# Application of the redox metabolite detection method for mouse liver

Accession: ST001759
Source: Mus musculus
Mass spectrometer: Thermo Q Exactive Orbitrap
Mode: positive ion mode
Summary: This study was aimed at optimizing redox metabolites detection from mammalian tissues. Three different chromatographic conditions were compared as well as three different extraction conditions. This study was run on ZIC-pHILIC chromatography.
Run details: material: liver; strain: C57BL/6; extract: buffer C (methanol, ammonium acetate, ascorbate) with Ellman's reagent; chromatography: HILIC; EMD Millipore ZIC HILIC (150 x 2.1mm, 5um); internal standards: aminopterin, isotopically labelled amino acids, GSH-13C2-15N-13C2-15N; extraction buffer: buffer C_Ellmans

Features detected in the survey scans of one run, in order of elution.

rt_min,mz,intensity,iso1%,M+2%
7.64,147.076,5.3e4,-,-
7.64,197.975,5.3e4,-,-
7.64,244.190,3.8e4,-,-
7.64,252.159,3.6e4,-,-
7.64,219.134,3.6e4,-,-
7.64,471.105,3.5e4,-,-
7.64,168.138,2.8e4,-,-
7.66,118.123,2.6e5,-,-
7.66,201.087,8.9e4,-,-
7.66,164.067,5.7e4,-,-
7.66,234.982,4.4e4,-,-
7.69,122.081,1.4e5,-,-
7.69,74.099,6.9e4,-,-
7.69,177.087,6.0e4,-,-
7.69,171.076,5.5e4,-,-
7.69,488.300,5.3e4,-,-
7.69,255.134,4.4e4,-,-
7.69,117.139,3.6e4,-,-
7.69,96.044,2.8e4,-,-
7.69,277.040,2.7e4,-,-
7.71,276.144,3.3e5,14,-
7.71,339.264,1.2e5,-,-
7.71,414.006,9.7e4,-,-
7.71,212.999,8.1e4,-,-
7.71,178.123,4.9e4,-,-
7.71,198.043,4.6e4,-,-
7.71,141.051,4.1e4,-,-
7.71,354.285,3.5e4,-,-
7.74,132.102,3.1e5,-,-
7.74,189.087,1.7e5,-,-
7.74,131.162,1.2e5,-,-
7.74,128.071,8.1e4,-,-
7.74,160.108,7.3e4,-,-
7.74,204.134,7.0e4,-,-
7.74,198.113,3.0e4,-,-
7.74,139.075,2.6e4,-,-
7.76,231.170,7.0e4,-,-
7.76,242.066,5.5e4,-,-
7.76,364.136,5.3e4,-,-
7.76,242.115,5.3e4,-,-
7.76,422.028,4.9e4,-,-
7.76,178.152,4.7e4,-,-
7.76,404.042,4.3e4,-,-
7.76,614.482,4.1e4,-,-
7.76,237.170,3.7e4,-,-
7.76,129.139,3.5e4,-,-
7.76,237.108,3.4e4,-,-
7.76,280.105,3.3e4,-,-
7.76,364.342,3.3e4,-,-
7.76,489.360,3.2e4,-,-
7.76,285.200,2.6e4,-,-
7.79,209.003,3.6e5,-,-
7.79,377.203,2.7e5,22,-
7.79,190.144,1.7e5,-,-
7.79,306.154,1.1e5,-,-
7.79,380.241,6.9e4,-,-
7.79,207.097,6.3e4,-,-
7.79,421.322,5.0e4,-,-
7.79,266.961,4.3e4,-,-
7.79,191.111,4.0e4,-,-
7.79,186.076,3.9e4,-,-
7.79,612.182,3.8e4,-,-
7.79,220.133,2.9e4,-,-
7.81,229.154,2.4e5,15,-
7.81,399.013,1.1e5,-,-
7.81,377.031,1.0e5,-,-
7.81,172.169,9.3e4,-,-
7.81,395.017,7.3e4,-,-
7.81,224.977,5.8e4,-,-
7.81,372.066,4.9e4,-,-
7.81,148.982,3.7e4,-,-
7.81,151.112,3.7e4,-,-
7.81,326.378,3.3e4,-,-
7.84,354.127,3.1e5,19,-
7.84,146.092,1.3e5,-,-
7.84,270.958,1.1e5,-,-
7.84,260.074,8.9e4,-,-
7.84,125.096,5.6e4,-,-
7.84,556.441,4.4e4,-,-
7.84,370.101,3.9e4,-,-
7.84,159.076,3.2e4,-,-
7.86,304.139,2.2e5,18,-
7.86,403.009,7.3e4,-,-
7.86,393.095,4.8e4,-,-
7.86,200.165,4.6e4,-,-
7.86,134.081,4.3e4,-,-
7.86,253.180,3.5e4,-,-
7.86,130.123,3.2e4,-,-
7.89,173.092,2.0e5,-,-
7.89,162.166,1.9e5,-,-
7.89,257.113,9.1e4,-,-
7.89,203.066,8.7e4,-,-
7.89,220.081,8.2e4,-,-
7.89,305.268,6.7e4,-,-
7.89,80.948,6.7e4,-,-
7.89,117.102,5.5e4,-,-
7.89,288.203,5.5e4,-,-
7.89,169.134,4.6e4,-,-
7.89,248.976,4.2e4,-,-
7.89,233.174,3.6e4,-,-
7.91,260.197,9.6e4,-,-
7.91,172.133,8.6e4,-,-
7.91,408.272,6.6e4,-,-
7.91,124.039,5.7e4,-,-
7.91,161.888,5.2e4,-,-
7.91,448.349,5.2e4,-,-
7.91,848.080,5.0e4,-,-
7.91,397.078,4.7e4,-,-
7.91,366.157,4.4e4,-,-
7.91,111.055,4.0e4,-,-
7.94,244.129,2.4e5,-,-
7.94,352.153,1.6e5,-,-
7.94,854.094,1.4e5,33,-
7.94,249.108,1.4e5,-,-
7.94,530.997,1.1e5,-,-
7.94,147.022,9.7e4,-,-
7.94,424.543,9.2e4,-,-
7.94,610.183,8.5e4,-,-
7.94,262.128,7.8e4,-,-
7.94,99.055,5.6e4,-,-
7.94,431.384,5.6e4,-,-
7.94,577.413,4.9e4,-,-
7.94,876.076,4.6e4,-,-
7.94,143.107,3.9e4,-,-
7.94,314.146,3.7e4,-,-
7.94,115.075,3.0e4,-,-
7.96,332.170,3.2e5,-,-
7.96,160.126,2.0e5,-,-
7.96,288.144,1.6e5,-,-
7.96,183.162,1.4e5,-,-
7.96,248.124,1.3e5,-,-
7.96,416.555,1.1e5,63,-
7.96,376.196,1.0e5,-,-
7.96,134.027,8.7e4,-,-
7.96,103.039,8.0e4,-,-
7.96,155.107,7.0e4,-,-
7.96,185.159,6.9e4,-,-
7.96,362.138,6.4e4,-,-
7.96,192.138,5.9e4,-,-
7.96,232.118,5.8e4,-,-
7.96,628.550,5.1e4,-,-
7.96,206.102,3.9e4,-,-
7.96,118.068,3.0e4,-,-
7.99,162.166,2.9e5,-,-
7.99,162.098,1.7e5,-,-
7.99,102.091,1.4e5,-,-
7.99,160.140,9.6e4,-,-
7.99,600.519,8.2e4,-,-
7.99,149.117,6.0e4,-,-
7.99,90.014,5.9e4,-,-
7.99,420.154,5.6e4,-,-
7.99,213.123,4.9e4,-,-
7.99,84.044,4.6e4,-,-
7.99,226.159,4.5e4,-,-
7.99,426.210,4.4e4,-,-
7.99,88.022,4.3e4,-,-
8.01,164.119,2.6e5,-,-
8.01,166.053,1.6e5,-,-
8.01,162.088,1.4e5,-,-
8.01,405.570,1.3e5,-,-
8.01,329.077,1.0e5,-,-
8.01,423.084,9.3e4,-,-
8.01,465.377,6.9e4,-,-
8.01,230.102,5.7e4,-,-
8.01,250.074,5.4e4,-,-
8.01,90.013,5.1e4,-,-
8.01,149.060,4.8e4,-,-
8.01,101.060,4.7e4,-,-
8.01,126.091,4.2e4,-,-
8.04,320.170,2.0e5,-,-
8.04,596.216,1.9e5,31,-
8.04,300.994,1.4e5,-,-
8.04,289.139,1.3e5,-,-
8.04,162.094,1.3e5,-,-
8.04,246.144,1.1e5,-,-
8.04,213.064,8.3e4,-,-
8.04,161.130,7.9e4,-,-
8.04,359.204,7.5e4,-,-
8.04,697.210,7.3e4,-,-
8.04,447.050,7.1e4,-,-
8.04,386.157,6.7e4,-,-
8.04,378.943,6.1e4,-,-
8.04,144.138,6.0e4,-,-
8.04,369.213,5.8e4,-,-
8.04,139.112,4.4e4,-,-
8.04,178.035,4.1e4,-,-
8.04,309.227,4.1e4,-,-
8.04,183.101,3.4e4,-,-
8.04,345.224,3.4e4,-,-
8.06,144.102,3.7e5,11,-
8.06,429.092,1.4e5,-,-
8.06,134.027,1.0e5,-,-
8.06,89.035,7.5e4,-,-
8.06,261.144,7.2e4,-,-
8.06,112.076,7.1e4,-,-
8.06,148.025,6.8e4,-,-
8.06,476.321,4.9e4,-,-
8.06,289.273,4.6e4,-,-
8.06,401.114,4.3e4,-,-
8.06,251.046,4.2e4,-,-
